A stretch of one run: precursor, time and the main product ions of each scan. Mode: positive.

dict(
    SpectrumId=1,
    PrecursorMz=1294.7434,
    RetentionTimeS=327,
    masses=[109.026, 115.036, 255.210, 261.221, 273.219, 369.246, 398.343, 399.346, 405.261, 416.353, 417.356, 423.272, 838.619, 839.619],
    heights=[0.096, 0.115, 0.364, 0.261, 0.253, 0.088, 0.301, 0.169, 0.208, 1.000, 0.408, 0.249, 0.300, 0.138]
)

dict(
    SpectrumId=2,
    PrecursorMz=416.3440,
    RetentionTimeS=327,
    masses=[114.090, 119.085, 131.088, 147.115, 159.118, 161.132, 162.137, 173.131, 213.160, 255.210, 273.220, 274.222, 398.340, 399.337],
    heights=[0.195, 0.145, 0.115, 0.286, 0.167, 1.000, 0.150, 0.166, 0.135, 0.709, 0.697, 0.181, 0.514, 0.221]
)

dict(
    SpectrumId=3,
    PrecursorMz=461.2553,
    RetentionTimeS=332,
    masses=[95.084, 98.980, 107.084, 121.099, 127.013, 135.113, 149.097, 155.007, 161.135, 165.091, 183.038, 261.218, 335.258, 336.261],
    heights=[0.161, 0.169, 0.228, 0.144, 0.132, 0.118, 0.148, 0.154, 0.159, 0.328, 0.108, 0.124, 1.000, 0.315]
)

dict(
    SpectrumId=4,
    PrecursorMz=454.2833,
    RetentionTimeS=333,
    masses=[95.081, 98.982, 109.099, 123.114, 155.009, 173.018, 216.062, 239.237, 257.251, 282.278, 283.282, 313.274, 314.275, 315.284],
    heights=[0.014, 0.033, 0.013, 0.016, 0.029, 0.042, 0.022, 0.030, 0.030, 0.195, 0.041, 1.000, 0.214, 0.031]
)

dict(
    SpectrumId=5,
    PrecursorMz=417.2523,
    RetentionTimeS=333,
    masses=[91.057, 107.084, 125.016, 131.080, 169.101, 175.111, 241.102, 293.073, 315.225, 316.231, 324.148, 331.161, 349.170, 350.160],
    heights=[0.217, 0.284, 0.335, 0.312, 0.226, 0.213, 0.243, 0.222, 1.000, 0.301, 0.385, 0.349, 0.202, 0.222]
)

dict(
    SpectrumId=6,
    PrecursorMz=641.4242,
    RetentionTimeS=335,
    masses=[121.105, 315.193, 316.195, 317.201, 349.235, 350.235, 499.211],
    heights=[0.012, 1.000, 0.190, 0.027, 0.211, 0.061, 0.011]
)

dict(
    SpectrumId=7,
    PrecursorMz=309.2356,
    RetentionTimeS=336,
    masses=[79.052, 81.069, 91.053, 93.068, 95.084, 96.086, 105.069, 107.084, 108.087, 109.099, 119.085, 121.099, 133.100, 135.114],
    heights=[0.130, 0.394, 0.637, 0.579, 1.000, 0.143, 0.408, 0.486, 0.114, 0.411, 0.122, 0.263, 0.159, 0.143]
)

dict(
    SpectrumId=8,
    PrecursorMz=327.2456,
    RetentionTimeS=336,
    masses=[79.053, 81.069, 91.053, 93.068, 95.084, 96.089, 105.068, 107.083, 109.100, 121.099, 135.116, 147.117, 149.133, 267.164],
    heights=[0.121, 0.263, 0.422, 0.669, 1.000, 0.125, 0.234, 0.748, 0.502, 0.437, 0.247, 0.150, 0.160, 0.196]
)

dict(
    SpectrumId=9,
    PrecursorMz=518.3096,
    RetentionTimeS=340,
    masses=[86.096, 104.105, 124.997, 137.045, 146.981, 184.071, 216.979, 313.273, 314.279, 459.249, 460.252, 478.326, 479.332, 518.317],
    heights=[0.031, 0.371, 0.034, 0.033, 0.233, 0.097, 0.072, 0.250, 0.049, 1.000, 0.273, 0.047, 0.031, 0.091]
)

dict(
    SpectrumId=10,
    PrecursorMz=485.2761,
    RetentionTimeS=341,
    masses=[95.082, 98.983, 109.099, 148.996, 155.010, 173.019, 239.238, 247.060, 257.243, 313.273, 314.276, 315.280, 335.254, 419.179],
    heights=[0.029, 0.060, 0.015, 0.024, 0.119, 0.069, 0.052, 0.017, 0.029, 1.000, 0.200, 0.025, 0.014, 0.028]
)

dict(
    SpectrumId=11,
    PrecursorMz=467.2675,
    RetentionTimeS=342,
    masses=[135.114, 145.100, 149.096, 150.099, 155.008, 174.100, 175.109, 187.144, 189.125, 190.127, 203.143, 285.097, 313.273, 314.289],
    heights=[0.063, 0.088, 0.902, 0.149, 0.162, 0.137, 0.197, 0.134, 1.000, 0.275, 0.113, 0.107, 0.190, 0.091]
)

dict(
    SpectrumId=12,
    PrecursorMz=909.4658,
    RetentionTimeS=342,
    masses=[104.090, 285.103, 285.158, 313.277, 335.265, 487.372, 496.344, 621.269, 622.250, 631.255, 681.346, 682.349, 747.436, 748.434],
    heights=[0.178, 0.251, 0.190, 0.224, 0.208, 0.265, 0.196, 0.222, 0.216, 0.570, 1.000, 0.333, 0.188, 0.230]
)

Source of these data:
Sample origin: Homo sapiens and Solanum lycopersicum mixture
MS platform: maXis
Extract: 70/30 methanol/water, SPE Oasis HLB
Material: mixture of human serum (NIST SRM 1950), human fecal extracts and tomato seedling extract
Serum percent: 0
Data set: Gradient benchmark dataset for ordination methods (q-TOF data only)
